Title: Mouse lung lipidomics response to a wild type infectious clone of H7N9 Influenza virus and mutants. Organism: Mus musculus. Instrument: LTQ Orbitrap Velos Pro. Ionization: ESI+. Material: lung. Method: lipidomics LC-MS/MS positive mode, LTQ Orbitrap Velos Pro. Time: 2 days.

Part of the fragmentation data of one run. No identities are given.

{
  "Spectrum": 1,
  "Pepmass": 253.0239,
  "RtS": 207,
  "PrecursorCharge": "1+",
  "Mz": [141.151, 177.041, 193.131, 195.133, 197.198, 207.199, 209.009, 217.204, 225.224, 235.241],
  "relInt": [7, 11, 14, 9, 9, 15, 23, 25, 9, 100]
}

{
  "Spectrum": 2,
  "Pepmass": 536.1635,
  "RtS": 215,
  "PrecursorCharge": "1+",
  "Mz": [149.044, 167.055, 221.083, 223.063, 281.050, 299.061, 341.017, 344.975, 359.027, 415.035],
  "relInt": [52, 12, 11, 11, 66, 100, 8, 22, 15, 43]
}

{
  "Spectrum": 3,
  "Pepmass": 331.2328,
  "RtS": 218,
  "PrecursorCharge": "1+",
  "Mz": [185.137, 187.116, 199.117, 256.177],
  "relInt": [100, 9, 21, 12]
}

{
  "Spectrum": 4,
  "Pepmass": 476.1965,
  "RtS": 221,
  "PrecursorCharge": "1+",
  "Mz": [133.085, 149.044, 177.111, 221.083, 225.042, 239.094, 281.052, 295.102, 299.060, 369.121],
  "relInt": [100, 35, 19, 43, 36, 20, 13, 21, 21, 15]
}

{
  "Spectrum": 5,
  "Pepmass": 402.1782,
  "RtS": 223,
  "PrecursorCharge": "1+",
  "Mz": [339.335, 357.126, 366.309, 370.310, 385.192, 393.259],
  "relInt": [6, 23, 5, 4, 100, 7]
}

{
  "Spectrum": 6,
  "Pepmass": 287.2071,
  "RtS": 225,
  "Mz": [155.115, 177.002, 227.049, 255.159, 255.959, 269.155, 270.176],
  "relInt": [15, 37, 8, 100, 4, 14, 15]
}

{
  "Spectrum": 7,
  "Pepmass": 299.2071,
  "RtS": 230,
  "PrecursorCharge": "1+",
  "Mz": [155.152, 198.126, 199.141, 215.124, 239.215, 254.200, 256.251, 267.112, 281.210, 282.338],
  "relInt": [7, 100, 7, 9, 8, 12, 9, 13, 37, 7]
}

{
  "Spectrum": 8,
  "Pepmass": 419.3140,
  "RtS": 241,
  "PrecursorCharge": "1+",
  "Mz": [85.122, 127.010, 148.959, 265.276, 275.054, 293.099, 320.128, 374.251, 387.239, 401.160],
  "relInt": [17, 46, 16, 7, 100, 28, 23, 10, 8, 20]
}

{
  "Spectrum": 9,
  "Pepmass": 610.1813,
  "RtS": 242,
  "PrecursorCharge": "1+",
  "Mz": [149.044, 221.083, 222.083, 239.094, 285.008, 286.008, 299.061, 300.060, 355.068, 356.069],
  "relInt": [24, 30, 16, 15, 32, 26, 18, 16, 71, 100]
}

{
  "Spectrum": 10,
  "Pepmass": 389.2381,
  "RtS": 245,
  "Mz": [185.018, 199.065, 243.065, 278.985, 288.130, 314.167, 357.228, 371.191],
  "relInt": [6, 16, 13, 11, 100, 7, 9, 5]
}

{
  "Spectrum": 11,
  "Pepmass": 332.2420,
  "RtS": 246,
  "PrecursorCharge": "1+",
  "Mz": [144.987, 153.127, 185.115, 201.097, 255.039, 256.237, 273.144, 274.147, 315.165, 316.312],
  "relInt": [74, 21, 18, 19, 58, 34, 81, 100, 93, 32]
}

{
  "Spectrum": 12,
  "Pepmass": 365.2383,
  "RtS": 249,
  "Mz": [156.134, 174.149, 320.200, 329.352, 347.308],
  "relInt": [4, 100, 76, 4, 13]
}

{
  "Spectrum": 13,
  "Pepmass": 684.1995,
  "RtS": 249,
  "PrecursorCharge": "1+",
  "Mz": [149.044, 221.083, 225.042, 239.093, 285.008, 299.060, 341.016, 355.068, 359.027, 400.983],
  "relInt": [47, 36, 39, 17, 39, 21, 56, 29, 100, 16]
}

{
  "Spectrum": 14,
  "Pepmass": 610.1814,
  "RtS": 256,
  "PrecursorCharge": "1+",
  "Mz": [149.044, 221.083, 239.094, 281.050, 285.008, 299.060, 355.068, 400.983, 415.034, 425.324],
  "relInt": [16, 28, 14, 13, 30, 19, 100, 10, 9, 8]
}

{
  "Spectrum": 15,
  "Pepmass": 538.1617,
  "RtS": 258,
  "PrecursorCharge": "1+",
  "Mz": [149.044, 151.041, 281.050, 282.051, 283.047, 299.060, 300.061, 301.058, 346.973, 417.032],
  "relInt": [100, 27, 57, 27, 57, 80, 35, 92, 44, 29]
}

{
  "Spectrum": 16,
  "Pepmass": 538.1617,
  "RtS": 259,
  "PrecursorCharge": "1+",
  "Mz": [281.089, 282.997, 505.178, 521.095],
  "relInt": [9, 10, 34, 100]
}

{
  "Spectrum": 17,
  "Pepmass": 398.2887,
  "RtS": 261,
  "Mz": [299.201, 317.211, 321.197, 325.239, 335.211, 353.234, 362.046, 366.205, 380.136, 381.259],
  "relInt": [24, 21, 8, 100, 46, 45, 7, 11, 43, 25]
}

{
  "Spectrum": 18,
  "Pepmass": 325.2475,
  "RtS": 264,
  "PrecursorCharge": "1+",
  "Mz": [229.104, 247.085, 255.193, 272.204, 273.155, 290.251, 291.173, 293.105, 307.220, 308.224],
  "relInt": [9, 10, 7, 27, 18, 100, 14, 7, 42, 69]
}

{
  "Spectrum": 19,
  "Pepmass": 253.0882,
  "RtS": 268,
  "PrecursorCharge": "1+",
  "Mz": [111.118, 165.142, 169.125, 179.127, 194.998, 197.164, 207.190, 210.894, 217.239, 235.167],
  "relInt": [9, 8, 8, 7, 18, 8, 22, 10, 36, 100]
}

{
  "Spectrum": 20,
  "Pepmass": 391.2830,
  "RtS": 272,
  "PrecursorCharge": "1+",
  "Mz": [113.032, 148.901, 166.964, 260.944, 279.057, 373.231, 374.163],
  "relInt": [32, 97, 16, 20, 100, 8, 5]
}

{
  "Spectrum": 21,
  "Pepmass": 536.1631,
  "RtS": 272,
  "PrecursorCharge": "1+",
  "Mz": [149.044, 167.055, 221.083, 223.062, 281.050, 299.060, 341.016, 344.975, 359.027, 415.035],
  "relInt": [56, 14, 11, 9, 67, 100, 11, 25, 15, 45]
}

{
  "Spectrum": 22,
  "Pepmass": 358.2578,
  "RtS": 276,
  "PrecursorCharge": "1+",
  "Mz": [137.162, 144.980, 155.099, 197.188, 281.161, 295.165, 299.117, 313.244, 340.187, 341.292],
  "relInt": [40, 25, 100, 18, 20, 40, 84, 92, 19, 14]
}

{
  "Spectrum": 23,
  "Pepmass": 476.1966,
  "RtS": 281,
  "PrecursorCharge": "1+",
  "Mz": [220.958, 295.137, 325.043, 369.039, 413.177, 431.207, 443.067, 458.449, 459.158],
  "relInt": [7, 6, 4, 27, 9, 4, 9, 23, 100]
}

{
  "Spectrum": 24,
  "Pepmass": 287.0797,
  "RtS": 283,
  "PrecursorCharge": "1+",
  "Mz": [108.984, 177.037, 187.026, 193.003, 227.045, 231.080, 244.910, 259.057, 269.193, 270.157],
  "relInt": [4, 100, 7, 4, 8, 8, 5, 6, 28, 14]
}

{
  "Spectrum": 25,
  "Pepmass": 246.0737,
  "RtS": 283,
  "Mz": [158.021, 186.053, 201.016, 203.031, 246.074],
  "relInt": [7, 14, 10, 100, 64]
}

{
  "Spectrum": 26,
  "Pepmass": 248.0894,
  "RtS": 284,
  "Mz": [160.017, 188.048, 203.011, 204.035, 205.027, 248.089],
  "relInt": [2, 5, 3, 3, 35, 100]
}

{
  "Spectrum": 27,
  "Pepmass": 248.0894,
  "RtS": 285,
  "Mz": [189.099, 203.148, 204.066, 204.948, 230.116, 231.186],
  "relInt": [5, 4, 26, 100, 10, 38]
}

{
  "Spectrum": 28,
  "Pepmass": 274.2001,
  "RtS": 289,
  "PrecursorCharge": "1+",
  "Mz": [173.127, 201.016, 203.031, 214.083],
  "relInt": [5, 16, 100, 7]
}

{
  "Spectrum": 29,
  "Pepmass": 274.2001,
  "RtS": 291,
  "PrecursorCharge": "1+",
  "Mz": [203.006, 211.254, 214.124, 229.161, 256.092, 257.225],
  "relInt": [100, 8, 4, 23, 8, 22]
}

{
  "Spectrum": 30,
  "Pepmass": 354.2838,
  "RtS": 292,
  "Mz": [103.052, 175.035, 266.982, 309.131, 336.199, 337.186],
  "relInt": [100, 84, 11, 15, 20, 43]
}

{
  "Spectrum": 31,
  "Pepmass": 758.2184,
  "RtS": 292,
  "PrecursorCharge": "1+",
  "Mz": [149.044, 184.072, 221.084, 225.042, 281.050, 299.061, 341.016, 355.068, 359.027, 415.035],
  "relInt": [61, 36, 42, 24, 62, 100, 42, 41, 54, 45]
}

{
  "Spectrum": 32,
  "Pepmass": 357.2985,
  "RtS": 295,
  "Mz": [115.001, 133.061, 137.051, 227.067, 245.103, 269.135, 299.193, 312.325, 339.232, 340.194],
  "relInt": [40, 22, 8, 13, 100, 10, 12, 21, 12, 11]
}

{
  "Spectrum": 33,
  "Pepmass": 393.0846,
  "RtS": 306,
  "Mz": [154.974, 239.240, 279.287, 280.325, 281.231, 329.191, 337.023, 348.118, 361.322, 375.272],
  "relInt": [26, 4, 4, 6, 6, 5, 100, 8, 5, 20]
}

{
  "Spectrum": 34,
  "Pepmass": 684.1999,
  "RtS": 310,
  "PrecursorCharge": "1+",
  "Mz": [149.044, 221.083, 225.042, 239.094, 285.008, 299.060, 341.016, 355.068, 359.027, 429.087],
  "relInt": [27, 39, 32, 15, 21, 20, 65, 66, 100, 34]
}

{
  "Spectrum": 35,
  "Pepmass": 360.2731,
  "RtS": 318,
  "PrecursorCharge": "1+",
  "Mz": [85.005, 144.950, 163.154, 181.059, 199.143, 283.149, 297.207, 301.166, 315.240, 360.274],
  "relInt": [31, 43, 10, 20, 11, 52, 9, 100, 16, 30]
}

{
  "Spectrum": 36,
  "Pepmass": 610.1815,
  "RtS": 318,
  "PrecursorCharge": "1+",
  "Mz": [149.044, 221.084, 239.094, 281.050, 285.009, 299.061, 355.069, 400.984, 415.034, 425.325],
  "relInt": [18, 30, 14, 15, 33, 21, 100, 12, 9, 11]
}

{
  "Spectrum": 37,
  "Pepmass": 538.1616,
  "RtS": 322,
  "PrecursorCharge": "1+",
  "Mz": [149.044, 151.041, 281.050, 282.050, 283.047, 299.060, 300.060, 301.057, 346.972, 417.033],
  "relInt": [100, 26, 58, 25, 69, 82, 30, 97, 43, 26]
}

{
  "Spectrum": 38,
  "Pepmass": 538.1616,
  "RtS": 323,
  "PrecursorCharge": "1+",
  "Mz": [281.060, 282.142, 283.093, 505.097, 520.486, 521.178],
  "relInt": [9, 5, 11, 44, 14, 100]
}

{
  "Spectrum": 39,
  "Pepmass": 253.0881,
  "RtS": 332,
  "Mz": [111.050, 182.108, 193.146, 195.055, 197.096, 207.112, 209.120, 211.060, 217.139, 235.124],
  "relInt": [9, 8, 11, 28, 7, 16, 13, 19, 19, 100]
}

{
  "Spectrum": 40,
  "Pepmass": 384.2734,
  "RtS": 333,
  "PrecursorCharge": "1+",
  "Mz": [85.105, 145.011, 163.076, 181.101, 187.102, 205.066, 307.129, 325.128, 337.227, 339.161],
  "relInt": [38, 27, 100, 27, 27, 34, 27, 40, 28, 45]
}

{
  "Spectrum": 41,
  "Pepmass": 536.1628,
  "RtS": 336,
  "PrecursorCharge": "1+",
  "Mz": [149.044, 167.055, 221.083, 223.062, 281.050, 299.060, 341.017, 344.975, 359.027, 415.035],
  "relInt": [55, 13, 11, 10, 72, 100, 9, 24, 16, 43]
}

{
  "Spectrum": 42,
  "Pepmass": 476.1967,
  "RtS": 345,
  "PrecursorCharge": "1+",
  "Mz": [221.070, 295.054, 369.095, 395.301, 413.163, 431.306, 443.263, 458.493, 459.210],
  "relInt": [9, 5, 35, 5, 14, 9, 5, 31, 100]
}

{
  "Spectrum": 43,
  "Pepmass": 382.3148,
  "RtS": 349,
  "Mz": [103.084, 175.098, 301.227, 319.357, 322.283, 323.137, 337.259, 350.347, 364.214, 365.307],
  "relInt": [100, 45, 11, 9, 10, 10, 55, 13, 63, 16]
}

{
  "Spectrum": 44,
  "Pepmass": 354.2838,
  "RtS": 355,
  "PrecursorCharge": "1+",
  "Mz": [103.013, 175.051, 267.055, 309.215, 336.296, 337.200],
  "relInt": [100, 80, 8, 9, 9, 43]
}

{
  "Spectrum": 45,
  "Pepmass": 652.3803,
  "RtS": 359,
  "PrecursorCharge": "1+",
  "Mz": [467.371, 536.366, 634.365, 635.234],
  "relInt": [100, 4, 78, 10]
}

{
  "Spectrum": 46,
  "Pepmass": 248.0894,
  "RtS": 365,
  "Mz": [160.017, 188.048, 203.011, 204.036, 205.027, 248.089],
  "relInt": [3, 5, 4, 2, 37, 100]
}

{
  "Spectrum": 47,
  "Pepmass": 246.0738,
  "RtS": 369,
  "Mz": [158.021, 186.053, 201.016, 203.031, 246.074],
  "relInt": [7, 13, 8, 100, 63]
}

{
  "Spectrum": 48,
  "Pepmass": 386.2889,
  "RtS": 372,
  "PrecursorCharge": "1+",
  "Mz": [85.117, 109.129, 145.072, 183.103, 309.204, 323.205, 327.268, 341.234, 368.343, 369.177],
  "relInt": [20, 27, 22, 100, 17, 37, 46, 70, 29, 25]
}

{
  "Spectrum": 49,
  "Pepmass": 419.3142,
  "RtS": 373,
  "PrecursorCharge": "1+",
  "Mz": [127.086, 149.007, 265.241, 274.989, 293.169, 361.092, 374.212, 384.249, 401.354, 402.310],
  "relInt": [80, 17, 8, 100, 55, 6, 14, 5, 29, 10]
}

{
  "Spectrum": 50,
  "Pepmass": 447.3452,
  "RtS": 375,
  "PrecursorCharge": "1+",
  "Mz": [85.121, 141.033, 289.167, 307.189, 343.144, 402.298, 429.261, 430.327, 431.129, 431.948],
  "relInt": [7, 37, 41, 21, 7, 7, 10, 13, 100, 6]
}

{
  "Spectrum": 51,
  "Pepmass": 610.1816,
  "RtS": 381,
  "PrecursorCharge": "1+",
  "Mz": [149.044, 221.083, 239.094, 281.050, 285.009, 299.060, 355.068, 400.984, 415.035, 425.324],
  "relInt": [17, 30, 14, 15, 32, 21, 100, 9, 10, 12]
}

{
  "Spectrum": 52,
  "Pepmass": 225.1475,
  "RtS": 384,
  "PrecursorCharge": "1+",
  "Mz": [133.110, 137.139, 151.068, 165.081, 179.179, 189.175, 193.137, 197.150, 207.084, 208.037],
  "relInt": [6, 7, 13, 6, 21, 23, 13, 9, 100, 7]
}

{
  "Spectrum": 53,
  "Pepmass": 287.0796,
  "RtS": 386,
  "Mz": [177.004, 187.005, 213.208, 226.931, 231.145, 241.289, 269.225, 270.249],
  "relInt": [100, 4, 5, 10, 5, 5, 39, 15]
}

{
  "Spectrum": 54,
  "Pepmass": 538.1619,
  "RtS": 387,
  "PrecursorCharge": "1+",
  "Mz": [149.044, 167.054, 281.050, 282.050, 283.047, 299.060, 300.061, 301.057, 346.973, 417.033],
  "relInt": [90, 25, 70, 36, 74, 80, 38, 100, 35, 82]
}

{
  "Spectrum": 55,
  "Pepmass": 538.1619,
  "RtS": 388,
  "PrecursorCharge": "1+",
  "Mz": [281.039, 282.064, 283.081, 505.081, 520.488, 521.156],
  "relInt": [11, 4, 13, 42, 11, 100]
}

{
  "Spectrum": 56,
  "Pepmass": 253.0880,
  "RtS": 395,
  "Mz": [111.122, 169.046, 193.135, 195.061, 197.132, 207.176, 211.053, 217.186, 225.196, 235.143],
  "relInt": [8, 8, 13, 27, 10, 16, 27, 26, 8, 100]
}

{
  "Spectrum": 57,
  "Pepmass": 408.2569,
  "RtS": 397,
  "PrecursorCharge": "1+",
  "Mz": [97.116, 113.037, 122.964, 226.976, 345.231, 349.254, 363.229, 374.300, 390.250, 391.414],
  "relInt": [15, 10, 10, 12, 35, 31, 100, 9, 55, 10]
}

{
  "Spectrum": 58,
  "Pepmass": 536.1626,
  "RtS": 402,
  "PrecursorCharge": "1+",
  "Mz": [149.044, 167.055, 221.083, 223.062, 281.050, 299.060, 341.017, 344.975, 359.027, 415.035],
  "relInt": [59, 15, 12, 10, 71, 100, 10, 26, 14, 40]
}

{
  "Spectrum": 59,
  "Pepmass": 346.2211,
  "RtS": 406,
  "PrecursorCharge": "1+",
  "Mz": [113.019, 283.217, 286.102, 301.102, 328.179, 329.253],
  "relInt": [60, 18, 4, 100, 31, 28]
}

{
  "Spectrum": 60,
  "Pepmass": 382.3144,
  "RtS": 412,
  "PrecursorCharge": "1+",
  "Mz": [103.045, 175.141, 319.192, 322.172, 330.327, 337.191, 340.039, 347.389, 364.388, 365.347],
  "relInt": [100, 51, 19, 10, 7, 58, 6, 17, 66, 31]
}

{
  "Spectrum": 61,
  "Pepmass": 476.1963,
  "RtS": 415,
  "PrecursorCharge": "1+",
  "Mz": [220.990, 295.113, 301.142, 369.183, 413.277, 431.292, 443.185, 459.245],
  "relInt": [7, 6, 5, 38, 7, 12, 7, 100]
}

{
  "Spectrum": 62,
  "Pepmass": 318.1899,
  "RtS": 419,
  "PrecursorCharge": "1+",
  "Mz": [113.146, 215.151, 255.286, 258.220, 261.142, 273.185, 283.189, 300.291, 301.137],
  "relInt": [22, 7, 18, 6, 5, 24, 7, 20, 100]
}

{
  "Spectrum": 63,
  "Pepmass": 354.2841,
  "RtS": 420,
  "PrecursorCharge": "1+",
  "Mz": [103.056, 175.081, 266.993, 309.265, 336.242, 337.208],
  "relInt": [100, 67, 10, 8, 12, 39]
}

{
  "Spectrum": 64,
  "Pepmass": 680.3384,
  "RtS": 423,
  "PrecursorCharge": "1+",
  "Mz": [128.070, 147.112, 185.128, 187.143, 216.170, 548.250, 680.339],
  "relInt": [6, 4, 13, 21, 100, 5, 36]
}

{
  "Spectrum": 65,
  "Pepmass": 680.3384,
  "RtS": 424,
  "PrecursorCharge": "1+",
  "Mz": [216.059, 341.393, 495.331, 548.351, 549.274, 609.284, 648.314, 661.446, 662.430, 663.235],
  "relInt": [48, 9, 33, 42, 12, 43, 13, 11, 100, 12]
}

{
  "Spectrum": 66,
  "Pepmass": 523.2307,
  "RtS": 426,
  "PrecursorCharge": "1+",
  "Mz": [338.256, 341.386, 442.233, 465.197, 477.252, 487.449, 490.170, 504.343, 505.500, 506.520],
  "relInt": [12, 23, 12, 91, 16, 13, 17, 63, 100, 14]
}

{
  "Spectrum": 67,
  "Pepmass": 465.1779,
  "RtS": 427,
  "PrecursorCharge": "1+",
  "Mz": [387.217, 409.149, 433.173],
  "relInt": [68, 69, 100]
}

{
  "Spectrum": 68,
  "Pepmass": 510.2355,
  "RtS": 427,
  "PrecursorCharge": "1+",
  "Mz": [331.129, 369.181, 377.090, 387.192, 409.116, 433.152, 465.178],
  "relInt": [61, 9, 37, 70, 43, 100, 69]
}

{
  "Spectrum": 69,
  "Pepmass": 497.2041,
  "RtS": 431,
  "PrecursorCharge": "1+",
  "Mz": [196.972, 401.181, 419.185, 447.131, 465.140, 479.212],
  "relInt": [11, 43, 100, 20, 51, 26]
}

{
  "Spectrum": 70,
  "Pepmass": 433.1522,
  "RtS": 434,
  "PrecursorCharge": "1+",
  "Mz": [244.966, 279.104, 321.009, 322.879, 335.171, 347.110, 377.098, 387.222, 388.217],
  "relInt": [4, 11, 33, 5, 10, 5, 100, 28, 39]
}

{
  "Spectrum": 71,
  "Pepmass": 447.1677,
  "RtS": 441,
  "Mz": [141.127, 289.037, 391.101, 431.015],
  "relInt": [8, 11, 100, 28]
}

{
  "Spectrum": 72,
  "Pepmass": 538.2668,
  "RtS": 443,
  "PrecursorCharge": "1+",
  "Mz": [149.044, 281.050, 282.051, 283.047, 299.060, 300.061, 301.058, 346.973, 417.033, 433.152],
  "relInt": [96, 53, 28, 80, 85, 37, 100, 24, 78, 28]
}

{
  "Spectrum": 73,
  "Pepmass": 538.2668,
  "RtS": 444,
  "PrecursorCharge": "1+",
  "Mz": [281.090, 282.040, 283.001, 465.154, 493.173, 505.097, 521.053],
  "relInt": [8, 5, 10, 56, 6, 32, 100]
}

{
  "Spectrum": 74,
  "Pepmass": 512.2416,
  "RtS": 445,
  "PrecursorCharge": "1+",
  "Mz": [332.132, 333.135, 379.095, 388.195, 389.197, 411.121, 434.156, 435.158, 466.182, 467.184],
  "relInt": [18, 30, 16, 17, 65, 17, 25, 100, 14, 80]
}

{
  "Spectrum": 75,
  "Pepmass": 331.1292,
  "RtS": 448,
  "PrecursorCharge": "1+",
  "Mz": [83.049, 101.066, 174.916, 180.983, 226.980, 231.092, 252.950, 254.963, 275.019, 313.156],
  "relInt": [9, 4, 54, 5, 8, 37, 12, 6, 100, 8]
}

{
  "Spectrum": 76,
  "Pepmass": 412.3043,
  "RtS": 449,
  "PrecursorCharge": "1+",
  "Mz": [85.052, 144.936, 191.097, 209.139, 215.189, 349.311, 353.225, 367.284, 394.306, 395.272],
  "relInt": [25, 34, 100, 40, 40, 27, 40, 71, 40, 53]
}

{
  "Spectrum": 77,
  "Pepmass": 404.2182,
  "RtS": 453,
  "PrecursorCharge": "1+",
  "Mz": [169.156, 202.224, 203.204, 267.218, 323.207, 325.271, 341.160, 359.294, 386.305, 387.189],
  "relInt": [11, 14, 20, 15, 15, 13, 100, 68, 44, 50]
}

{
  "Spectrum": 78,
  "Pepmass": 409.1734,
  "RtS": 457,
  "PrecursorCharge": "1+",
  "Mz": [331.101, 364.347, 377.113, 391.279],
  "relInt": [58, 6, 100, 18]
}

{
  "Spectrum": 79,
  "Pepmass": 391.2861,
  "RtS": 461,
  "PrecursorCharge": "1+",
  "Mz": [113.080, 148.973, 166.964, 261.004, 279.103, 335.225, 373.355],
  "relInt": [38, 100, 20, 21, 90, 5, 8]
}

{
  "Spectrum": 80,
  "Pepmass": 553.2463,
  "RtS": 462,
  "Mz": [461.303, 465.256, 466.216, 495.207, 496.334, 508.378, 534.583, 535.574, 536.393],
  "relInt": [5, 31, 7, 100, 4, 6, 7, 14, 4]
}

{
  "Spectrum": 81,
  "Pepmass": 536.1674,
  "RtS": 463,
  "Mz": [149.044, 167.055, 221.083, 281.050, 299.061, 341.016, 344.975, 359.027, 415.035, 503.105],
  "relInt": [43, 10, 12, 71, 100, 10, 14, 16, 57, 11]
}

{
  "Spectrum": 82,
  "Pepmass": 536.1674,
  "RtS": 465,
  "Mz": [280.986, 503.063, 519.100],
  "relInt": [24, 37, 100]
}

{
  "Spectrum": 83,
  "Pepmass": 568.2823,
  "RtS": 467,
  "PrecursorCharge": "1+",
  "Mz": [463.338, 465.173, 466.197, 481.239, 494.352, 495.260, 505.455, 522.612, 523.277, 550.302],
  "relInt": [5, 11, 4, 5, 5, 100, 10, 5, 25, 30]
}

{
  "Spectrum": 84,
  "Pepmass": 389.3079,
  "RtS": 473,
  "Mz": [85.009, 144.951, 311.163, 312.157, 329.209, 330.209, 332.098, 333.087, 371.215],
  "relInt": [7, 11, 7, 14, 13, 25, 27, 100, 7]
}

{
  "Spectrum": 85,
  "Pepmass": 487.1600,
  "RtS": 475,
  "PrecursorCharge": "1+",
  "Mz": [101.136, 316.345, 387.259, 388.256, 424.357, 431.356, 441.356, 442.364, 469.381, 470.406],
  "relInt": [17, 17, 40, 100, 23, 61, 80, 98, 61, 12]
}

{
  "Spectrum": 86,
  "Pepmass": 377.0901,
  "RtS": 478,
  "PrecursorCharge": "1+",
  "Mz": [117.010, 147.020, 165.030, 175.015, 193.100, 257.071, 321.027, 347.078, 359.155, 377.090],
  "relInt": [62, 36, 12, 12, 11, 84, 27, 4, 14, 100]
}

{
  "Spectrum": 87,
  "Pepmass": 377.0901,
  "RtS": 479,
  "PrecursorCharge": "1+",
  "Mz": [146.943, 174.950, 247.157, 257.017, 321.013, 332.249, 347.162, 359.196, 360.037],
  "relInt": [7, 4, 6, 100, 68, 10, 17, 21, 7]
}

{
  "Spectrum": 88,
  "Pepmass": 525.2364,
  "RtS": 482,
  "Mz": [340.348, 437.295, 463.689, 465.348, 466.233, 467.210, 467.944, 479.347, 480.243, 507.280],
  "relInt": [23, 14, 15, 21, 31, 39, 22, 27, 77, 100]
}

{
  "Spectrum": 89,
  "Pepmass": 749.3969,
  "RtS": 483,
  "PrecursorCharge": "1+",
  "Mz": [185.062, 230.148, 520.262, 563.264, 564.491, 565.293, 603.323, 605.449, 617.353, 674.495],
  "relInt": [24, 20, 20, 28, 16, 46, 83, 16, 100, 42]
}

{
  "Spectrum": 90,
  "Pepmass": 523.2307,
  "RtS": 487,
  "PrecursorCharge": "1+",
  "Mz": [184.029, 446.979, 463.152, 465.129, 478.332, 487.376, 504.450, 505.363, 506.446, 514.803],
  "relInt": [13, 8, 23, 100, 16, 8, 37, 55, 12, 6]
}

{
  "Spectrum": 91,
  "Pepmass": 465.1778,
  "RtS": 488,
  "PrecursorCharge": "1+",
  "Mz": [369.211, 387.247, 409.146, 415.232, 433.203, 447.270, 448.206],
  "relInt": [7, 81, 36, 6, 100, 9, 6]
}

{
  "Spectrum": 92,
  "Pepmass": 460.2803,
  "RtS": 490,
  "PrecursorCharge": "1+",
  "Mz": [379.257, 386.363, 387.237, 397.215, 399.983, 405.221, 415.236, 428.505, 442.238, 443.310],
  "relInt": [14, 7, 11, 45, 8, 44, 100, 9, 20, 15]
}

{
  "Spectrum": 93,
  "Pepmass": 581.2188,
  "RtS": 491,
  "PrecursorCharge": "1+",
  "Mz": [194.965, 451.299, 452.265, 483.449, 536.167, 563.401],
  "relInt": [100, 6, 17, 7, 11, 10]
}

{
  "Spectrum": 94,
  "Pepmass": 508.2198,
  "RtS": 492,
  "Mz": [121.974, 194.986, 421.293, 427.291, 437.094, 445.315, 463.177, 476.198, 490.036, 491.276],
  "relInt": [18, 5, 27, 5, 6, 9, 100, 5, 22, 7]
}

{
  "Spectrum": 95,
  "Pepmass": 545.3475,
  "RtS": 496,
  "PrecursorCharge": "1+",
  "Mz": [471.194, 482.304, 489.261, 500.219, 510.400, 513.378, 527.074, 527.764, 528.464, 536.015],
  "relInt": [26, 38, 32, 39, 26, 38, 100, 54, 36, 29]
}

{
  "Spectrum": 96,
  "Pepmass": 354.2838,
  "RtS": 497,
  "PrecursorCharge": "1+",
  "Mz": [103.046, 175.051, 267.002, 309.123, 336.388, 337.239],
  "relInt": [100, 75, 7, 7, 10, 37]
}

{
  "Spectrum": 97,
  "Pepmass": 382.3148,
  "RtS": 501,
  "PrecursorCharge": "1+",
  "Mz": [103.005, 175.027, 319.222, 323.221, 337.223, 338.116, 347.325, 364.257, 365.214],
  "relInt": [100, 55, 8, 8, 31, 5, 5, 29, 14]
}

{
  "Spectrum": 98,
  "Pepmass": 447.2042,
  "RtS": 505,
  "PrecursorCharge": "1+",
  "Mz": [141.032, 289.132, 307.222, 335.102, 353.188, 391.125, 392.082, 429.225, 431.085],
  "relInt": [8, 16, 6, 4, 67, 100, 5, 7, 33]
}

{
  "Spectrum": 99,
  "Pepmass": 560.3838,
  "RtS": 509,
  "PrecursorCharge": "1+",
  "Mz": [184.059, 235.253, 430.233, 437.316, 487.353, 497.366, 515.411, 516.611, 542.432, 543.290],
  "relInt": [30, 13, 26, 32, 20, 38, 62, 24, 100, 52]
}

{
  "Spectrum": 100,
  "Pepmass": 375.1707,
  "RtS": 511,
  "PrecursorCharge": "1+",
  "Mz": [263.046, 319.108, 375.171],
  "relInt": [51, 100, 54]
}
